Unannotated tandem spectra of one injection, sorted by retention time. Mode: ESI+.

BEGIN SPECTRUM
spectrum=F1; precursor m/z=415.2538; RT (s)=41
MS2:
{86.0981, 12}
{89.0589, 100}
{116.0716, 12}
{133.0850, 92}
{177.1113, 52}
{221.1394, 14}
{245.1916, 23}
{371.2224, 17}
{413.1794, 13}
{415.2535, 48}
END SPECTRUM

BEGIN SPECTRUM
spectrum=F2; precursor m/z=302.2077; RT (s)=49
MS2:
{86.0978, 100}
{110.0681, 24}
{115.0494, 24}
{136.0762, 28}
{137.0601, 28}
{143.1171, 46}
{144.1361, 24}
{157.1326, 39}
{171.1113, 53}
{267.1193, 26}
END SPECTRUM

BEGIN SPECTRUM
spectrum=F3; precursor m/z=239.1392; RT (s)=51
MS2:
{134.0972, 31}
{136.0715, 17}
{148.1101, 15}
{175.1213, 48}
{176.1076, 14}
{193.1321, 22}
{195.1293, 13}
{197.1261, 29}
{211.1434, 50}
{239.1407, 100}
END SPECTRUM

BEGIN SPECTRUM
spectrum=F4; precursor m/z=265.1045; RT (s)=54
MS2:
{99.0831, 9}
{103.0568, 10}
{117.0646, 9}
{120.0825, 26}
{130.0636, 21}
{179.1193, 10}
{180.9891, 10}
{220.1395, 11}
{246.0735, 10}
{265.1018, 100}
END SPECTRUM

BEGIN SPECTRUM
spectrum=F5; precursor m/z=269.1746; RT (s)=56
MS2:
{133.1013, 42}
{141.0907, 20}
{179.1034, 37}
{186.0864, 19}
{191.1440, 35}
{193.1201, 22}
{232.1240, 20}
{251.0564, 25}
{251.1646, 21}
{269.1764, 100}
END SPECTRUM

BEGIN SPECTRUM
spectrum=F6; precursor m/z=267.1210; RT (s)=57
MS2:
{109.0611, 9}
{123.0912, 10}
{125.0380, 7}
{130.0602, 8}
{133.0989, 9}
{137.0705, 8}
{219.1458, 8}
{231.1061, 9}
{235.1156, 12}
{267.1208, 100}
END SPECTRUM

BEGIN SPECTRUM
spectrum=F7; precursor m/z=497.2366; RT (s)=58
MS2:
{86.0977, 3}
{134.0585, 2}
{214.0466, 2}
{251.1312, 2}
{267.1208, 4}
{285.0727, 2}
{437.2407, 3}
{479.6808, 2}
{495.2446, 12}
{497.2367, 100}
END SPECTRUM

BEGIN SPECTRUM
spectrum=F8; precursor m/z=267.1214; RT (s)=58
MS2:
{85.0316, 8}
{146.0661, 10}
{161.0969, 12}
{175.1242, 9}
{181.0894, 9}
{227.0695, 9}
{249.0504, 12}
{253.7464, 9}
{265.1058, 15}
{267.1185, 100}
END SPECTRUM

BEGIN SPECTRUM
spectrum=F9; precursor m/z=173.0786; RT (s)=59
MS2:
{84.9595, 5}
{86.0972, 13}
{113.9418, 6}
{146.0616, 28}
{148.9723, 6}
{150.0099, 4}
{155.0564, 8}
{155.0693, 9}
{166.9952, 6}
{173.0775, 100}
END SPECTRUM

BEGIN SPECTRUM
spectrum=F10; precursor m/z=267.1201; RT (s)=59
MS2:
{107.0532, 7}
{120.0789, 8}
{139.9513, 7}
{165.0276, 8}
{184.0928, 7}
{191.0573, 7}
{224.1025, 6}
{248.0516, 6}
{265.1030, 15}
{267.1202, 100}
END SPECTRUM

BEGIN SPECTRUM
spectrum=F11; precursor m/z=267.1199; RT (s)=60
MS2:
{86.0969, 11}
{157.0967, 13}
{164.0158, 9}
{168.0665, 13}
{202.0876, 14}
{204.1404, 11}
{207.0824, 10}
{221.1298, 12}
{265.1074, 12}
{267.1183, 100}
END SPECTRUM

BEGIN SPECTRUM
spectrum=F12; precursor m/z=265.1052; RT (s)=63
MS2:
{84.0794, 5}
{86.0966, 12}
{116.0697, 9}
{151.1426, 6}
{177.1399, 7}
{184.1087, 5}
{239.0543, 6}
{242.1084, 7}
{247.0684, 6}
{265.1039, 100}
END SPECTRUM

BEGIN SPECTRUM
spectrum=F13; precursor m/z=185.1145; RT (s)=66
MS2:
{86.0669, 16}
{96.9372, 19}
{97.0516, 15}
{142.9729, 16}
{154.1179, 17}
{163.9637, 20}
{167.0749, 19}
{168.0767, 17}
{175.1131, 25}
{185.1146, 100}
END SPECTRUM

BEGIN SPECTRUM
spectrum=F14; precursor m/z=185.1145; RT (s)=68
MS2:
{132.0260, 8}
{138.0643, 8}
{150.0885, 8}
{160.0278, 8}
{160.9661, 14}
{161.9659, 8}
{166.0538, 10}
{173.0517, 8}
{179.9759, 16}
{185.1145, 100}
END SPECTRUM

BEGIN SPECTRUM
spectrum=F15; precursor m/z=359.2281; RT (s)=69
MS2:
{86.0974, 52}
{116.0751, 15}
{129.1044, 15}
{141.1055, 22}
{168.0826, 15}
{200.1396, 100}
{201.1235, 16}
{228.1346, 35}
{269.1053, 16}
{336.8864, 13}
END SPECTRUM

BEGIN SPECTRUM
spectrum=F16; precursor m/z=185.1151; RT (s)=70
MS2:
{89.9619, 13}
{113.9638, 14}
{115.9644, 11}
{117.9750, 13}
{126.0582, 14}
{132.9743, 18}
{167.0702, 13}
{175.1122, 23}
{179.9805, 15}
{185.1149, 100}
END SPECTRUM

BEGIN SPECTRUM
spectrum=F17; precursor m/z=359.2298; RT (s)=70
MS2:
{84.0814, 49}
{86.0979, 59}
{129.1000, 49}
{132.1029, 36}
{143.0832, 39}
{183.1171, 42}
{200.1370, 100}
{201.1378, 37}
{232.1164, 36}
{245.1556, 34}
END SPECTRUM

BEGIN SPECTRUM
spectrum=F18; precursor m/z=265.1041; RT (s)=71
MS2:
{86.0937, 6}
{95.0632, 5}
{130.0487, 6}
{140.1098, 5}
{201.1021, 4}
{201.1194, 5}
{207.0979, 6}
{251.1190, 5}
{263.1474, 5}
{265.1042, 100}
END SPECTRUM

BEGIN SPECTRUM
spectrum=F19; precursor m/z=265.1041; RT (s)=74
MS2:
{116.0705, 4}
{120.0809, 5}
{202.0877, 3}
{221.0554, 3}
{241.0582, 3}
{241.1270, 3}
{247.2484, 3}
{249.1475, 3}
{263.1227, 3}
{265.1050, 100}
END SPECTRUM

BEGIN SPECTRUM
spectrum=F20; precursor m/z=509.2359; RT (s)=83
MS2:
{126.0908, 3}
{136.0752, 4}
{164.0697, 2}
{224.0925, 3}
{265.1033, 73}
{266.1052, 6}
{267.1205, 100}
{268.1240, 11}
{325.1717, 3}
{509.2404, 3}
END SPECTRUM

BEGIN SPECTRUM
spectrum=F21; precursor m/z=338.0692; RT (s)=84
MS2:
{172.9892, 38}
{203.0130, 36}
{214.1071, 47}
{240.0169, 52}
{255.0343, 100}
{298.0477, 37}
{315.0510, 65}
{317.0668, 48}
{333.0582, 41}
{336.1382, 40}
END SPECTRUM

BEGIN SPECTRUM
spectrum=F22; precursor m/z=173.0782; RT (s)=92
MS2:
{84.0798, 13}
{116.0010, 15}
{134.0114, 13}
{138.0700, 14}
{145.0765, 44}
{148.9727, 10}
{149.9387, 10}
{155.1059, 13}
{162.0049, 13}
{173.0770, 100}
END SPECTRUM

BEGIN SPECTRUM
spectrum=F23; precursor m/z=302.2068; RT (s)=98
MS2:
{86.0972, 100}
{140.0745, 15}
{143.1163, 94}
{144.1221, 36}
{159.0903, 18}
{171.1113, 24}
{179.1056, 14}
{231.1273, 15}
{283.1079, 24}
{285.1187, 18}
END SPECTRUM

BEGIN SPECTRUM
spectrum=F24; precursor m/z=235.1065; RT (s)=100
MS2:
{116.0593, 19}
{173.0738, 20}
{174.0731, 17}
{176.1136, 15}
{188.1366, 15}
{191.0888, 20}
{208.0598, 13}
{213.1251, 14}
{217.0969, 24}
{235.1073, 100}
END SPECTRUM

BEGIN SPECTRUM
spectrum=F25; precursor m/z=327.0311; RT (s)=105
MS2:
{91.0535, 41}
{136.0750, 47}
{137.0801, 17}
{164.0701, 81}
{164.9980, 27}
{165.0739, 18}
{182.0811, 100}
{183.0828, 17}
{309.0177, 33}
{327.0308, 43}
END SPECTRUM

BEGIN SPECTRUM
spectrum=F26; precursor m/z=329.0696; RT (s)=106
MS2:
{91.0535, 50}
{136.0757, 22}
{165.0006, 100}
{208.9903, 26}
{227.0019, 21}
{229.0339, 27}
{292.1140, 33}
{309.0225, 24}
{327.0271, 78}
{329.0705, 63}
END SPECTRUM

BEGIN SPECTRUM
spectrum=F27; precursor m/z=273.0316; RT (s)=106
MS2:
{91.0552, 64}
{164.9991, 100}
{166.0074, 16}
{183.0108, 39}
{188.0175, 15}
{206.0218, 22}
{208.0078, 10}
{250.0172, 38}
{251.0073, 7}
{268.0314, 8}
END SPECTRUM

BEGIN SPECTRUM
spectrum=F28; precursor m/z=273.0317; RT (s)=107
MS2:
{91.0546, 100}
{137.0592, 18}
{163.0040, 8}
{164.9992, 99}
{165.9972, 8}
{183.0094, 19}
{188.0172, 8}
{206.0231, 16}
{232.0128, 9}
{250.0203, 35}
END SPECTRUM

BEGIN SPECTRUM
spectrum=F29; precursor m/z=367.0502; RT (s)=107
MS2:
{91.0557, 23}
{164.9996, 100}
{183.0104, 49}
{188.0180, 19}
{206.0258, 31}
{236.0278, 25}
{238.0433, 50}
{250.0175, 47}
{300.0425, 20}
{327.0301, 72}
END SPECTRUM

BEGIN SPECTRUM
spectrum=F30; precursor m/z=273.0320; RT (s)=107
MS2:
{91.0554, 100}
{137.0626, 14}
{164.0064, 10}
{164.9989, 92}
{166.0056, 17}
{183.0099, 24}
{206.0260, 29}
{208.0027, 13}
{250.0168, 43}
{268.0252, 15}
END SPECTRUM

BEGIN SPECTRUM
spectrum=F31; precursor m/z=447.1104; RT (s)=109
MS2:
{169.0185, 6}
{181.0187, 5}
{187.0301, 8}
{205.0367, 5}
{211.0287, 8}
{229.0386, 33}
{247.0479, 6}
{311.0543, 7}
{329.0691, 100}
{330.0733, 11}
END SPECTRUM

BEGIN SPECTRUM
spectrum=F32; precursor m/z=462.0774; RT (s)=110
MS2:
{91.0534, 17}
{164.9991, 12}
{237.0336, 27}
{238.0441, 17}
{309.0194, 16}
{325.0361, 15}
{325.0978, 40}
{327.0315, 100}
{328.0377, 19}
{345.0433, 25}
END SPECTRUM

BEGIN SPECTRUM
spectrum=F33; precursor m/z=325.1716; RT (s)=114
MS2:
{83.0867, 12}
{91.0548, 15}
{136.0748, 38}
{164.0712, 100}
{182.0803, 69}
{183.0821, 12}
{186.9419, 12}
{191.1185, 9}
{263.1630, 21}
{306.1824, 10}
END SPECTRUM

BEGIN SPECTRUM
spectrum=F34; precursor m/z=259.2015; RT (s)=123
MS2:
{118.9641, 24}
{120.0814, 27}
{146.1160, 29}
{153.0793, 33}
{160.1297, 100}
{178.9517, 22}
{196.1322, 29}
{222.8411, 23}
{241.0726, 29}
{243.1265, 22}
END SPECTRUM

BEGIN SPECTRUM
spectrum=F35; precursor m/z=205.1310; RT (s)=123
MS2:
{88.1033, 12}
{114.9702, 7}
{115.9637, 10}
{159.0731, 15}
{160.1214, 8}
{162.0046, 8}
{174.0425, 10}
{174.0906, 11}
{192.0065, 14}
{205.1294, 100}
END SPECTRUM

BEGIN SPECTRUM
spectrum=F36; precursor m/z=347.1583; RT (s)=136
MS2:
{86.0955, 11}
{148.0723, 8}
{156.0758, 16}
{174.0896, 8}
{184.0625, 8}
{204.0599, 17}
{328.2516, 8}
{345.1313, 11}
{345.1892, 9}
{347.1580, 100}
END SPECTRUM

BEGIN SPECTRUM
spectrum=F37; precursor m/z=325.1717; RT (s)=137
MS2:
{83.0864, 5}
{126.0899, 5}
{136.0753, 71}
{164.0708, 100}
{165.0729, 5}
{182.0805, 98}
{183.0841, 5}
{263.1617, 26}
{264.1655, 3}
{307.1477, 8}
END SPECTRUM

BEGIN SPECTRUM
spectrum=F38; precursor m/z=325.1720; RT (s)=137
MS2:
{83.0852, 4}
{126.0922, 13}
{136.0755, 46}
{164.0705, 91}
{165.0752, 5}
{182.0805, 100}
{183.0837, 12}
{263.1614, 35}
{264.1648, 3}
{307.1528, 9}
END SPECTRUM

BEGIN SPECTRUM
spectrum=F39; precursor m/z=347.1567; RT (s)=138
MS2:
{165.0740, 7}
{169.0582, 6}
{186.0946, 7}
{197.0730, 6}
{204.0637, 10}
{215.0677, 6}
{302.1343, 7}
{345.1458, 8}
{345.1866, 12}
{347.1570, 100}
END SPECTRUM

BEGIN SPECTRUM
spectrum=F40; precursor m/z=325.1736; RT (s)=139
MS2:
{83.0858, 3}
{126.0923, 7}
{136.0758, 35}
{137.0777, 5}
{164.0709, 78}
{165.0743, 8}
{182.0807, 100}
{183.0854, 13}
{263.1602, 10}
{307.1523, 5}
END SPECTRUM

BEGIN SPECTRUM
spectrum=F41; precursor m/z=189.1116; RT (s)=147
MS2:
{83.0871, 18}
{84.0454, 7}
{84.0828, 14}
{97.1000, 22}
{101.1173, 9}
{125.0737, 7}
{125.0976, 45}
{162.0509, 11}
{171.1034, 21}
{189.1120, 100}
END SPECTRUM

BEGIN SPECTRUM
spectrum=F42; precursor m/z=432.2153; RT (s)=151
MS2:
{86.0982, 14}
{89.0598, 14}
{116.0686, 14}
{126.0907, 14}
{131.0705, 15}
{234.1227, 13}
{415.1789, 17}
{430.2009, 18}
{430.2464, 25}
{432.2159, 100}
END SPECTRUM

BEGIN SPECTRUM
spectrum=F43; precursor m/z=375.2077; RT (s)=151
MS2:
{84.0812, 100}
{86.0974, 91}
{105.0701, 54}
{120.0809, 99}
{177.1053, 66}
{229.1170, 57}
{329.2018, 80}
{356.2359, 59}
{373.1831, 88}
{373.2765, 87}
END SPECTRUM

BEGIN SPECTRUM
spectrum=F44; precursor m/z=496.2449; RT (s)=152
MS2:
{86.0970, 11}
{89.0604, 11}
{120.0805, 12}
{122.0595, 13}
{147.0453, 16}
{175.0439, 17}
{408.1413, 11}
{494.2671, 13}
{494.3166, 10}
{496.2415, 100}
END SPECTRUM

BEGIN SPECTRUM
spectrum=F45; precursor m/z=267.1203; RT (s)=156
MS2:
{97.9971, 7}
{110.0611, 12}
{134.0938, 7}
{203.1089, 11}
{221.1177, 8}
{225.1140, 7}
{243.1446, 7}
{248.0899, 10}
{250.0994, 8}
{267.1205, 100}
END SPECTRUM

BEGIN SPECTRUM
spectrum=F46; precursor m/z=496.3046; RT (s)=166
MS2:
{86.0963, 9}
{104.1087, 14}
{124.9999, 18}
{184.0731, 100}
{185.0760, 8}
{478.2914, 16}
{479.2985, 5}
{494.2381, 3}
{494.2905, 8}
{496.3020, 16}
END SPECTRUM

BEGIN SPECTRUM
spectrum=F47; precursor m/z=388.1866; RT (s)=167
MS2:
{132.0094, 14}
{133.0632, 32}
{145.0988, 21}
{191.0691, 40}
{194.1227, 13}
{260.0951, 12}
{368.2077, 15}
{386.1986, 20}
{386.2322, 26}
{388.1866, 100}
END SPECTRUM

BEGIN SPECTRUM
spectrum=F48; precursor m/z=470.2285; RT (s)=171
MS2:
{110.0699, 4}
{156.0772, 8}
{213.1033, 8}
{213.1370, 5}
{285.1239, 4}
{317.1497, 5}
{345.1445, 100}
{346.1489, 16}
{468.3075, 27}
{470.2263, 13}
END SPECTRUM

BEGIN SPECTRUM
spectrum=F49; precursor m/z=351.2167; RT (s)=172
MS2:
{86.0980, 60}
{135.1157, 42}
{147.1137, 47}
{179.1054, 38}
{241.1880, 45}
{287.1937, 45}
{333.1337, 40}
{349.1972, 71}
{349.2532, 39}
{351.2168, 100}
END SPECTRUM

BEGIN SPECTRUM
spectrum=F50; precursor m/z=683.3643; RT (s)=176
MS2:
{178.0864, 18}
{194.1174, 40}
{204.1004, 28}
{220.0952, 19}
{266.1018, 100}
{293.1864, 18}
{303.1704, 51}
{319.2007, 30}
{391.1857, 61}
{392.1914, 17}
END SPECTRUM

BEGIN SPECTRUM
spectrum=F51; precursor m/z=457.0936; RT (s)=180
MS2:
{95.0826, 5}
{128.0631, 9}
{129.0671, 6}
{139.0530, 6}
{157.0647, 23}
{185.0575, 16}
{186.0619, 6}
{229.0494, 100}
{230.0502, 15}
{455.3073, 5}
END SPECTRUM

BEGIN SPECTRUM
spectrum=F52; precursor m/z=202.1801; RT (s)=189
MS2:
{110.0738, 8}
{120.0833, 7}
{125.0837, 17}
{135.0900, 7}
{166.0860, 8}
{168.0980, 17}
{174.1843, 100}
{178.0959, 11}
{184.1733, 36}
{199.0619, 8}
END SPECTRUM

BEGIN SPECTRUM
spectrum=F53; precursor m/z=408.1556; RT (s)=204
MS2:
{180.0807, 13}
{205.0763, 29}
{206.0832, 38}
{207.0898, 15}
{235.0864, 10}
{263.0810, 100}
{264.0825, 18}
{281.0905, 20}
{309.0878, 38}
{408.1555, 69}
END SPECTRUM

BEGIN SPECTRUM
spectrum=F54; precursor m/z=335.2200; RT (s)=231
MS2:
{131.0852, 5}
{232.2083, 3}
{242.2453, 9}
{246.2379, 3}
{286.2735, 3}
{311.7313, 4}
{317.2538, 4}
{333.1537, 4}
{333.1950, 3}
{335.2203, 100}
END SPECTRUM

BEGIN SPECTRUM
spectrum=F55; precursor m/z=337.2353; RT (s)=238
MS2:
{107.0855, 3}
{149.1334, 2}
{224.1323, 2}
{290.2187, 2}
{294.2388, 2}
{297.1587, 2}
{309.2506, 3}
{319.2338, 2}
{335.2082, 3}
{337.2340, 100}
END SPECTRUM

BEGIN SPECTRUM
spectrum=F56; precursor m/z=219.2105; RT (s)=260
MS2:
{81.0692, 15}
{92.0602, 9}
{93.0689, 13}
{95.0833, 13}
{109.0964, 14}
{135.1175, 19}
{149.1298, 20}
{178.1766, 12}
{202.0579, 13}
{219.2127, 100}
END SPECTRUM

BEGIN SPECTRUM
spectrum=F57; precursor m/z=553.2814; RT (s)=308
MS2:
{379.1915, 7}
{393.2071, 9}
{407.2207, 7}
{421.2014, 10}
{435.2191, 5}
{453.2652, 5}
{465.2269, 10}
{509.2534, 14}
{525.2890, 9}
{553.2804, 100}
END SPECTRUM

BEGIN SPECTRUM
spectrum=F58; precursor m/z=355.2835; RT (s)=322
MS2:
{81.0707, 54}
{95.0857, 48}
{121.1012, 20}
{123.1165, 20}
{163.1477, 20}
{245.2274, 41}
{263.2378, 100}
{264.2408, 20}
{337.2756, 50}
{355.2816, 69}
END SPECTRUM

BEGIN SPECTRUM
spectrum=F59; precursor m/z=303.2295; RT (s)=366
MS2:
{97.0995, 11}
{109.1001, 8}
{121.1018, 11}
{123.1187, 23}
{145.1037, 8}
{161.1221, 10}
{207.1430, 9}
{221.1476, 11}
{301.2231, 9}
{303.2319, 100}
END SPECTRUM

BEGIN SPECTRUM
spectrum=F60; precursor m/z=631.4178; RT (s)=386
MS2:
{107.0867, 1}
{109.1006, 1}
{121.1018, 2}
{145.1033, 1}
{200.0914, 2}
{254.2048, 2}
{311.2931, 2}
{568.4318, 1}
{629.4241, 27}
{631.4188, 100}
END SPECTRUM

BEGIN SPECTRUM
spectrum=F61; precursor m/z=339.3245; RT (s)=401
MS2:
{95.0864, 3}
{97.1016, 2}
{268.3005, 100}
{269.3041, 21}
{310.3221, 3}
END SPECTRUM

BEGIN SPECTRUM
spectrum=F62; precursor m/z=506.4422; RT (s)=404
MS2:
{142.0258, 3}
{195.1233, 3}
{208.1053, 3}
{283.2634, 8}
{311.2939, 100}
{312.2995, 14}
{369.3481, 8}
{409.7975, 3}
{461.3810, 9}
{506.4400, 15}
END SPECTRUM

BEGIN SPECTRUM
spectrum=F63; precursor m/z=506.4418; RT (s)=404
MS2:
{97.1037, 5}
{105.0698, 5}
{133.0911, 4}
{223.1348, 5}
{283.2646, 9}
{311.2943, 100}
{312.2979, 18}
{369.3518, 6}
{504.4184, 5}
{506.4401, 19}
END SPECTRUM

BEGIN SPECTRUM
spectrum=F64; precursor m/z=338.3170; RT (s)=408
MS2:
{81.0707, 5}
{83.0865, 6}
{95.0846, 3}
{247.2446, 5}
{254.2842, 3}
{265.2511, 6}
{268.3004, 79}
{269.3025, 9}
{336.3228, 45}
{338.3166, 100}
END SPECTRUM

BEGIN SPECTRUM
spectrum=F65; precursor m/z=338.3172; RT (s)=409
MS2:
{83.0866, 5}
{95.0856, 4}
{111.1148, 3}
{123.1148, 3}
{254.2847, 2}
{265.2562, 2}
{268.3011, 39}
{269.3011, 7}
{336.3207, 43}
{338.3159, 100}
END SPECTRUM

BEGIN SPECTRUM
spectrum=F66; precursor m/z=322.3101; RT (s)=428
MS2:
{78.0480, 3}
{86.0946, 3}
{91.0505, 3}
{113.0586, 3}
{121.0993, 3}
{123.0828, 6}
{141.0878, 3}
{261.2282, 4}
{265.1797, 5}
{322.3126, 100}
END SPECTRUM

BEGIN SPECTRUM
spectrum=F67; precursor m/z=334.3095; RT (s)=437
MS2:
{83.0862, 3}
{98.0621, 11}
{127.0365, 7}
{135.1185, 4}
{168.8317, 3}
{176.0897, 3}
{227.2011, 6}
{250.9716, 3}
{278.2491, 3}
{334.3099, 100}
END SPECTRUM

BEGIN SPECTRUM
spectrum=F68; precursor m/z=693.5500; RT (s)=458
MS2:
{159.1154, 4}
{221.1356, 4}
{283.2614, 3}
{357.2803, 10}
{367.3569, 100}
{368.3619, 16}
{414.2973, 5}
{552.5366, 31}
{553.5334, 12}
{693.5591, 19}
END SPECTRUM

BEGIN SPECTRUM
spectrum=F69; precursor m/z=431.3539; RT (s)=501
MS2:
{98.9841, 100}
{116.9941, 12}
{151.0745, 14}
{163.1118, 11}
{165.0908, 51}
{166.0940, 7}
{167.0709, 18}
{205.1212, 8}
{429.3708, 54}
{431.3527, 36}
END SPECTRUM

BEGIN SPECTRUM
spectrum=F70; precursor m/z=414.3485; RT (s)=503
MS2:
{95.0853, 3}
{123.0797, 5}
{135.0824, 3}
{150.0675, 9}
{151.0753, 60}
{152.0812, 6}
{165.0895, 3}
{191.1048, 11}
{201.1625, 3}
{414.3493, 100}
END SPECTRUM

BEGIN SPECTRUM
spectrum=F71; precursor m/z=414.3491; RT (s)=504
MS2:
{122.0729, 5}
{123.0802, 8}
{135.0807, 3}
{150.0672, 7}
{151.0753, 78}
{152.0798, 7}
{165.0904, 3}
{191.1047, 12}
{205.1209, 2}
{414.3497, 100}
END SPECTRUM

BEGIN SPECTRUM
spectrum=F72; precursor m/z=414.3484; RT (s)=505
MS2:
{123.0820, 7}
{135.0817, 3}
{150.0674, 13}
{151.0752, 66}
{152.0793, 9}
{176.0813, 4}
{189.0942, 3}
{191.1058, 14}
{205.1248, 5}
{414.3497, 100}
END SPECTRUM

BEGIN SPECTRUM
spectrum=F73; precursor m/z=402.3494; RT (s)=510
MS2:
{121.0655, 4}
{123.0445, 2}
{136.0521, 9}
{137.0600, 41}
{138.0666, 13}
{150.0686, 6}
{163.0760, 9}
{177.0906, 20}
{400.3726, 3}
{402.3493, 100}
END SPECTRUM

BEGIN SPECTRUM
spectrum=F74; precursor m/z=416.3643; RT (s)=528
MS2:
{122.0734, 2}
{123.0805, 3}
{150.0673, 8}
{151.0753, 59}
{152.0797, 7}
{164.0838, 2}
{177.0905, 4}
{191.1070, 11}
{205.1222, 4}
{416.3649, 100}
END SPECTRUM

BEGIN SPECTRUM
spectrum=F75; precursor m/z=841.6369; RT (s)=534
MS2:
{227.2017, 1}
{255.2321, 4}
{256.2343, 3}
{283.2631, 5}
{284.2666, 3}
{297.2779, 3}
{311.2936, 3}
{837.6923, 3}
{838.6905, 2}
{841.6371, 100}
END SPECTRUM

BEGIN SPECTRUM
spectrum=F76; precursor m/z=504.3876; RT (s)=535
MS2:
{179.0389, 73}
{180.0464, 12}
{192.0475, 16}
{194.0630, 60}
{222.0932, 17}
{225.0822, 31}
{236.1098, 97}
{237.1133, 14}
{486.3712, 23}
{504.3886, 100}
END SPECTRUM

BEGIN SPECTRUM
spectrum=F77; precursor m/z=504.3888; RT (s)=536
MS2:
{179.0384, 45}
{188.1066, 16}
{194.0621, 41}
{222.0930, 32}
{225.0815, 13}
{226.0921, 27}
{234.0937, 16}
{236.1104, 100}
{486.3847, 17}
{504.3857, 89}
END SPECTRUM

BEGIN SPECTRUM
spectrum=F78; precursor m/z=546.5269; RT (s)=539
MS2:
{82.0657, 5}
{165.0869, 5}
{252.2680, 5}
{264.2678, 100}
{265.2693, 17}
{282.2803, 18}
{429.3746, 12}
{430.3758, 11}
{516.5176, 5}
{532.5056, 11}
END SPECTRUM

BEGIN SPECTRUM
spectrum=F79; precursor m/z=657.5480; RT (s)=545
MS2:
{135.1156, 10}
{147.1182, 8}
{149.1325, 7}
{195.1402, 9}
{339.2707, 11}
{355.2646, 10}
{356.2901, 10}
{357.2778, 100}
{358.2822, 23}
{654.5391, 16}
END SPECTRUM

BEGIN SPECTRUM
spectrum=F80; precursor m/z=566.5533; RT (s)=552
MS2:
{121.1001, 6}
{266.2847, 19}
{284.2919, 27}
{285.2981, 7}
{302.3041, 10}
{529.5135, 6}
{530.5251, 7}
{548.5400, 100}
{549.5440, 25}
{566.5533, 37}
END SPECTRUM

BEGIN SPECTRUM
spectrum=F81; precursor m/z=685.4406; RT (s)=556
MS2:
{149.1341, 3}
{161.1289, 3}
{199.1516, 4}
{215.1826, 2}
{355.2571, 3}
{359.2479, 3}
{440.1890, 3}
{682.5719, 4}
{683.5701, 2}
{685.4333, 100}
END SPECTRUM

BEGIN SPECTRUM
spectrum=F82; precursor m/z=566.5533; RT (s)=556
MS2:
{264.2714, 9}
{266.2849, 23}
{282.2809, 8}
{284.2947, 33}
{285.2969, 13}
{302.3024, 14}
{546.5345, 8}
{548.5392, 100}
{549.5436, 24}
{566.5497, 41}
END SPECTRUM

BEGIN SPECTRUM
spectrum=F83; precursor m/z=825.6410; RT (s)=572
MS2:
{256.2336, 1}
{283.2640, 3}
{284.2668, 4}
{311.3007, 1}
{312.3004, 1}
{569.4109, 1}
{821.6964, 3}
{822.6939, 2}
{823.4729, 1}
{825.6426, 100}
END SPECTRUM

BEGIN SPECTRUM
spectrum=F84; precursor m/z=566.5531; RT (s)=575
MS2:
{236.2408, 6}
{264.2678, 100}
{265.2735, 13}
{282.2800, 20}
{283.2818, 5}
{530.5219, 8}
{548.5418, 54}
{549.5461, 14}
{564.5417, 6}
{566.5503, 6}
END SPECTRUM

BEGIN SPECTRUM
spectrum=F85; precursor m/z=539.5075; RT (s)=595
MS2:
{83.0840, 19}
{97.0985, 20}
{135.1175, 19}
{153.1279, 20}
{247.2445, 41}
{257.2491, 50}
{265.2543, 100}
{282.2792, 34}
{283.2639, 44}
{537.5378, 21}
END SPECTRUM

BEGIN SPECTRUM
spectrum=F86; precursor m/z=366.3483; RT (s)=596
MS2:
{87.0447, 5}
{97.9526, 4}
{282.3114, 4}
{294.8858, 6}
{295.3220, 4}
{296.3303, 94}
{297.3351, 31}
{298.3280, 4}
{364.3341, 3}
{366.3436, 100}
END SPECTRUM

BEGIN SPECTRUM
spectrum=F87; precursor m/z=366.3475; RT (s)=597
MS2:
{83.9072, 2}
{139.0699, 6}
{185.1384, 3}
{225.1687, 3}
{282.3092, 5}
{296.3331, 45}
{297.3327, 14}
{338.3568, 2}
{364.3318, 9}
{366.3467, 100}
END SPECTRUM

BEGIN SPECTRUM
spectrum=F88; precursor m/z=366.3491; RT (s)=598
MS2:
{97.1020, 4}
{126.0684, 4}
{130.0632, 2}
{139.0752, 2}
{283.9268, 3}
{296.3299, 65}
{297.3305, 9}
{324.3382, 2}
{364.3330, 10}
{366.3487, 100}
END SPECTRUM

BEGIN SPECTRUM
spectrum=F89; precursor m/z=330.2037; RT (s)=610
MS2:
{111.1201, 7}
{124.0856, 26}
{165.1117, 10}
{166.1312, 7}
{188.1331, 6}
{202.1289, 6}
{207.1245, 100}
{231.1217, 9}
{247.2415, 6}
{300.1157, 6}
END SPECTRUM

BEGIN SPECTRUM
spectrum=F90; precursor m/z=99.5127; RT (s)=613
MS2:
{74.9385, 9}
{84.9615, 9}
{88.0062, 21}
{89.0012, 11}
{90.9484, 6}
{92.9449, 7}
{96.0099, 8}
{97.0092, 100}
END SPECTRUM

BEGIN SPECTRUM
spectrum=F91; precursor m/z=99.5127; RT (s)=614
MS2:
{77.9994, 10}
{87.0035, 19}
{88.0076, 13}
{95.9521, 9}
{96.0085, 40}
{97.0099, 100}
{97.9900, 11}
{98.0081, 34}
END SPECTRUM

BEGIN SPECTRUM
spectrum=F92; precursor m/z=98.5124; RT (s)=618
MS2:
{87.0048, 68}
{88.0225, 10}
{90.9461, 9}
{95.0180, 15}
{96.0093, 100}
END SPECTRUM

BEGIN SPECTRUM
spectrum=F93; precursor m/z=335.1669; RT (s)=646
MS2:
{173.9953, 27}
{208.8840, 22}
{226.8901, 51}
{257.8501, 20}
{265.8918, 23}
{279.0719, 22}
{291.1201, 19}
{309.8672, 37}
{333.1619, 32}
{335.1669, 100}
END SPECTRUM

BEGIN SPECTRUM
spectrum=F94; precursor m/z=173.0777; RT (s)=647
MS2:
{84.9572, 15}
{125.9623, 14}
{130.9680, 21}
{148.9787, 29}
{149.9391, 14}
{150.0132, 20}
{153.9566, 28}
{158.9714, 14}
{168.9557, 24}
{173.0772, 100}
END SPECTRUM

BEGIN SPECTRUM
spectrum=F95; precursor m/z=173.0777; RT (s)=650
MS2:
{89.9393, 12}
{90.9068, 8}
{107.9511, 11}
{125.9649, 9}
{130.9649, 28}
{143.9776, 8}
{148.9786, 64}
{150.0133, 25}
{153.9598, 7}
{173.0780, 100}
END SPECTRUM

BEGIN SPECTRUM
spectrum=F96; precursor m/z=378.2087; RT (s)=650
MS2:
{115.9594, 16}
{255.0671, 14}
{334.1609, 36}
{335.1691, 74}
{336.1683, 29}
{337.1842, 30}
{351.1721, 16}
{353.1797, 19}
{355.1919, 100}
{356.1964, 20}
END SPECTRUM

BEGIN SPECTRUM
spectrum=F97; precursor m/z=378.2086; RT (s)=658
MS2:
{158.0024, 13}
{200.0277, 12}
{205.0691, 11}
{329.1202, 16}
{335.1631, 63}
{336.1781, 14}
{337.1809, 11}
{353.1745, 24}
{355.1898, 100}
{356.1928, 17}
END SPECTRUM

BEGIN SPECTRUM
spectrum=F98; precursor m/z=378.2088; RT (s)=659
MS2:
{165.0348, 13}
{332.1420, 12}
{333.1541, 22}
{334.1501, 15}
{335.1677, 51}
{336.1702, 20}
{337.1845, 17}
{353.1909, 24}
{355.1944, 100}
{356.2006, 12}
END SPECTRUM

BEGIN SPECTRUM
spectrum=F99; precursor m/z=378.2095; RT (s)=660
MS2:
{252.0889, 7}
{256.0768, 8}
{264.0804, 8}
{334.1595, 9}
{335.1693, 31}
{337.1803, 19}
{351.1576, 10}
{353.1782, 15}
{355.1939, 100}
{374.1729, 8}
END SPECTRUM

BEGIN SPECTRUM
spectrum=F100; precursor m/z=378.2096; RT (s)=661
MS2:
{141.0028, 7}
{238.0632, 7}
{314.1382, 8}
{335.1671, 55}
{336.1709, 14}
{337.1770, 22}
{351.1760, 11}
{354.2066, 7}
{355.1923, 100}
{356.1944, 7}
END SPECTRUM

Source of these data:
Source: Homo sapiens
MS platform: maXis
Study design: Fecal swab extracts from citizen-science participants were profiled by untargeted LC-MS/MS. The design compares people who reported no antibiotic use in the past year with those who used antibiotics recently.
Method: RP C18 LC-MS/MS positive, maXis qTOF
Material: feces (swab extract)
Extract: 90% ethanol
Title: AMG 500 antibiotics 09222016
Accession: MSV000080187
